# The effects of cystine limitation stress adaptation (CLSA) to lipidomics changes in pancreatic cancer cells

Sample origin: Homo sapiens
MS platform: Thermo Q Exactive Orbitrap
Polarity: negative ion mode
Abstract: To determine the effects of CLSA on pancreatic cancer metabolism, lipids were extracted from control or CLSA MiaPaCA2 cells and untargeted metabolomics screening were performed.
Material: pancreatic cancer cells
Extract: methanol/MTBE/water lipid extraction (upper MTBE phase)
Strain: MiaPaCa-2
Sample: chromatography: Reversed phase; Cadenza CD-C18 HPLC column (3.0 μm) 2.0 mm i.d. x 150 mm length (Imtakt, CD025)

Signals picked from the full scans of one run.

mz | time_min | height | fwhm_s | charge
461.1657 | 14.58 | 6.0e4 | 12 | -
378.9187 | 14.58 | 5.3e4 | 30 | -
549.2174 | 14.58 | 5.3e4 | 24 | -
577.2132 | 14.58 | 5.0e4 | 9 | -
321.0183 | 14.58 | 4.8e4 | 83 | -
717.5226 | 14.63 | 5.1e5 | 11 | -
536.3720 | 14.63 | 3.9e5 | 11 | -
454.1935 | 14.63 | 5.9e4 | 47 | -
162.0205 | 14.63 | 5.2e4 | 52 | -
164.9578 | 14.63 | 5.1e4 | 28 | -
774.5342 | 14.66 | 1.7e5 | 19 | -
335.0139 | 14.66 | 6.9e4 | 24 | -
150.0569 | 14.66 | 5.9e4 | 61 | -
304.1123 | 14.66 | 5.5e4 | 28 | -
394.1358 | 14.66 | 5.4e4 | 28 | -
221.0671 | 14.66 | 4.8e4 | 31 | -
379.1980 | 14.66 | 4.7e4 | 41 | -
808.5390 | 14.72 | 5.1e5 | 14 | 1
720.4860 | 14.72 | 1.7e5 | 19 | 1
459.3251 | 14.72 | 1.3e5 | 19 | -
742.5056 | 14.72 | 1.3e5 | 11 | -
609.2793 | 14.72 | 6.8e4 | 19 | -
842.5618 | 14.72 | 6.5e4 | 13 | -
396.1514 | 14.72 | 5.2e4 | 26 | -
166.0517 | 14.72 | 4.9e4 | 22 | -
818.5596 | 14.76 | 1.1e5 | 19 | -
319.0391 | 14.76 | 6.4e4 | 13 | -
495.2450 | 14.76 | 5.1e4 | 70 | -
649.3098 | 14.76 | 5.0e4 | 16 | -
539.2709 | 14.76 | 4.8e4 | 25 | -
233.0670 | 14.76 | 4.7e4 | 28 | -
834.5549 | 14.80 | 2.5e5 | 14 | 1
323.1351 | 14.80 | 6.4e4 | 23 | -
457.1705 | 14.80 | 5.8e4 | 30 | -
401.0060 | 14.80 | 4.8e4 | 43 | -
673.4498 | 14.85 | 6.1e4 | 19 | -
436.1818 | 14.85 | 6.1e4 | 16 | -
501.1966 | 14.85 | 6.0e4 | 17 | -
577.2512 | 14.85 | 5.1e4 | 19 | -
445.1335 | 14.85 | 4.9e4 | 21 | -
249.0980 | 14.89 | 6.2e4 | 25 | -
226.9665 | 14.94 | 9.7e4 | 52 | -
747.5049 | 14.94 | 8.2e4 | 17 | -
770.5029 | 14.94 | 7.0e4 | 22 | -
505.1917 | 14.94 | 6.9e4 | 145 | -
373.1128 | 14.94 | 6.7e4 | 87 | -
487.0206 | 14.94 | 5.9e4 | 28 | -
415.1229 | 14.94 | 5.4e4 | 20 | -
189.9322 | 14.94 | 5.2e4 | 31 | -
371.0149 | 14.94 | 5.0e4 | 28 | -
794.9554 | 14.94 | 4.9e4 | 28 | -
862.5879 | 14.98 | 5.8e5 | 25 | 1
754.5081 | 14.98 | 2.0e5 | 17 | -
213.0386 | 14.98 | 1.0e5 | 80 | -
230.9865 | 14.98 | 1.0e5 | 96 | -
904.5600 | 14.98 | 1.0e5 | 17 | -
551.2705 | 14.98 | 9.2e4 | 20 | -
531.2445 | 14.98 | 8.1e4 | 60 | -
491.2499 | 14.98 | 7.8e4 | 35 | -
331.1034 | 14.98 | 7.8e4 | 34 | -
507.2082 | 14.98 | 7.3e4 | 33 | -
611.2947 | 14.98 | 6.8e4 | 51 | -
589.2505 | 14.98 | 6.8e4 | 48 | -
575.2722 | 14.98 | 6.8e4 | 63 | -
258.1063 | 14.98 | 5.8e4 | 71 | -
764.4693 | 15.03 | 1.8e5 | 17 | 1
521.3169 | 15.03 | 1.4e5 | 57 | -
363.1302 | 15.03 | 8.5e4 | 54 | -
595.2982 | 15.03 | 8.4e4 | 46 | -
204.9572 | 15.03 | 8.3e4 | 65 | -
709.4520 | 15.03 | 7.9e4 | 14 | -
415.1611 | 15.03 | 7.8e4 | 147 | -
523.2397 | 15.03 | 6.7e4 | 22 | -
277.0930 | 15.03 | 6.6e4 | 102 | -
449.1667 | 15.03 | 6.5e4 | 36 | -
589.2876 | 15.03 | 5.5e4 | 39 | -
393.1408 | 15.03 | 5.2e4 | 34 | -
781.5271 | 15.09 | 1.1e5 | 22 | -
844.5776 | 15.09 | 1.1e5 | 39 | -
725.4567 | 15.09 | 1.1e5 | 18 | -
623.2950 | 15.09 | 6.3e4 | 23 | -
431.0165 | 15.09 | 4.9e4 | 31 | -
794.5600 | 15.14 | 4.6e5 | 11 | -
636.4640 | 15.14 | 1.8e5 | 11 | -
846.5929 | 15.14 | 1.4e5 | 21 | 1
459.1872 | 15.14 | 1.0e5 | 58 | -
463.1824 | 15.14 | 1.0e5 | 18 | -
385.1871 | 15.14 | 7.3e4 | 23 | -
451.0391 | 15.14 | 7.1e4 | 81 | -
403.1233 | 15.14 | 6.4e4 | 37 | -
399.1661 | 15.14 | 6.3e4 | 43 | -
199.1346 | 15.14 | 6.3e4 | 44 | -
341.1609 | 15.14 | 5.9e4 | 106 | -
351.1664 | 15.14 | 5.7e4 | 34 | -
419.2292 | 15.14 | 5.6e4 | 44 | -
226.9953 | 15.19 | 2.0e5 | 186 | -
517.2289 | 15.19 | 1.3e5 | 40 | -
436.1917 | 15.19 | 7.5e4 | 25 | -
461.1664 | 15.19 | 7.2e4 | 37 | -
804.4875 | 15.22 | 2.1e5 | 11 | -
155.0723 | 15.22 | 1.7e5 | 204 | -
818.5601 | 15.22 | 1.6e5 | 20 | -
487.1807 | 15.22 | 1.1e5 | 145 | -
263.0772 | 15.22 | 8.3e4 | 29 | -
197.9638 | 15.22 | 7.8e4 | 68 | -
453.1980 | 15.22 | 7.4e4 | 42 | -
259.1551 | 15.22 | 7.4e4 | 57 | -
255.1605 | 15.22 | 7.3e4 | 34 | -
385.0114 | 15.22 | 6.2e4 | 34 | -
361.1872 | 15.28 | 7.8e4 | 92 | -
816.5369 | 15.28 | 4.9e4 | 23 | -
774.5341 | 15.33 | 4.0e5 | 28 | 1
397.3330 | 15.33 | 3.0e5 | 15 | -
872.5516 | 15.33 | 2.8e5 | 14 | 1
473.2029 | 15.33 | 9.4e4 | 42 | -
517.2655 | 15.33 | 5.7e4 | 20 | -
845.5806 | 15.33 | 5.1e4 | 34 | -
212.9798 | 15.33 | 4.9e4 | 68 | -
667.2691 | 15.36 | 5.5e5 | 12 | -
796.5187 | 15.36 | 3.1e5 | 20 | 1
804.5452 | 15.36 | 1.7e5 | 12 | -
760.5532 | 15.36 | 7.5e4 | 14 | -
415.0213 | 15.36 | 6.4e4 | 25 | -
465.0185 | 15.36 | 6.0e4 | 34 | -
319.0390 | 15.36 | 5.8e4 | 38 | -
191.1084 | 15.36 | 4.8e4 | 26 | -
610.4485 | 15.42 | 2.4e5 | 11 | -
898.5662 | 15.42 | 1.1e5 | 17 | -
459.1492 | 15.42 | 9.8e4 | 36 | -
917.5444 | 15.42 | 8.6e4 | 11 | -
444.9730 | 15.42 | 7.7e4 | 45 | -
369.0360 | 15.42 | 7.2e4 | 31 | -
545.2226 | 15.42 | 6.8e4 | 25 | -
353.0046 | 15.42 | 4.7e4 | 50 | -
823.5366 | 15.47 | 3.0e5 | 23 | -
533.2238 | 15.47 | 1.1e5 | 31 | -
387.2029 | 15.47 | 9.3e4 | 51 | -
385.1121 | 15.47 | 8.4e4 | 52 | -
754.5087 | 15.47 | 8.2e4 | 16 | -
473.1654 | 15.47 | 7.2e4 | 28 | -
227.0543 | 15.47 | 6.4e4 | 23 | -
245.1396 | 15.47 | 6.3e4 | 65 | -
520.3774 | 15.51 | 5.4e5 | 14 | -
257.9393 | 15.51 | 2.5e5 | 81 | -
341.0045 | 15.51 | 1.4e5 | 216 | -
407.1565 | 15.51 | 1.1e5 | 22 | -
593.2824 | 15.51 | 1.1e5 | 31 | -
533.2601 | 15.51 | 1.0e5 | 93 | -
180.9901 | 15.51 | 8.9e4 | 52 | -
503.1751 | 15.51 | 8.9e4 | 109 | -
507.2084 | 15.51 | 5.9e4 | 28 | -
515.2123 | 15.51 | 5.7e4 | 34 | -
649.3097 | 15.51 | 5.6e4 | 23 | -
705.5225 | 15.55 | 3.5e5 | 14 | -
748.5185 | 15.55 | 2.6e5 | 17 | 1
474.3627 | 15.55 | 2.2e5 | 11 | -
548.4084 | 15.55 | 1.5e5 | 11 | -
497.4213 | 15.55 | 1.1e5 | 51 | -
230.9561 | 15.55 | 1.0e5 | 26 | -
380.1564 | 15.55 | 8.8e4 | 20 | -
319.0025 | 15.55 | 8.6e4 | 72 | -
815.5315 | 15.55 | 7.5e4 | 30 | -
364.1250 | 15.55 | 7.4e4 | 14 | -
275.0772 | 15.55 | 7.3e4 | 26 | -
621.2788 | 15.55 | 7.0e4 | 42 | -
394.1359 | 15.55 | 6.9e4 | 34 | -
249.0982 | 15.55 | 5.6e4 | 43 | -
192.9898 | 15.55 | 5.6e4 | 20 | -
549.2174 | 15.55 | 5.6e4 | 26 | -
349.0132 | 15.55 | 5.4e4 | 51 | -
317.0234 | 15.55 | 5.3e4 | 37 | -
283.1552 | 15.55 | 5.2e4 | 28 | -
204.9736 | 15.59 | 3.8e5 | 12 | -
144.9244 | 15.59 | 3.5e5 | 14 | -
159.9764 | 15.59 | 3.5e5 | 12 | -
144.9927 | 15.59 | 3.3e5 | 317 | -
780.5231 | 15.59 | 3.0e5 | 14 | 1
727.4352 | 15.59 | 2.9e5 | 9 | -
754.2192 | 15.59 | 2.8e5 | 12 | -
782.5388 | 15.59 | 2.8e5 | 26 | 1
905.5235 | 15.59 | 2.5e5 | 17 | 1
758.5387 | 15.59 | 2.2e5 | 26 | -
452.1776 | 15.59 | 2.1e5 | 17 | -
220.9685 | 15.59 | 2.0e5 | 17 | -
779.4779 | 15.59 | 1.9e5 | 17 | 1
830.5007 | 15.59 | 1.8e5 | 12 | -
384.9358 | 15.59 | 1.8e5 | 32 | -
408.1511 | 15.59 | 1.6e5 | 26 | -
746.5010 | 15.59 | 1.6e5 | 20 | -
477.1980 | 15.59 | 1.3e5 | 113 | -
189.0411 | 15.59 | 1.2e5 | 17 | -
174.0496 | 15.59 | 1.2e5 | 24 | -
156.9818 | 15.59 | 1.2e5 | 14 | -
350.1096 | 15.59 | 1.2e5 | 23 | -
858.5571 | 15.59 | 1.2e5 | 12 | -
436.1828 | 15.59 | 1.1e5 | 19 | -
503.2133 | 15.59 | 1.1e5 | 60 | -
454.1934 | 15.59 | 1.1e5 | 15 | -
378.1408 | 15.59 | 1.1e5 | 32 | -
766.5443 | 15.59 | 1.0e5 | 17 | -
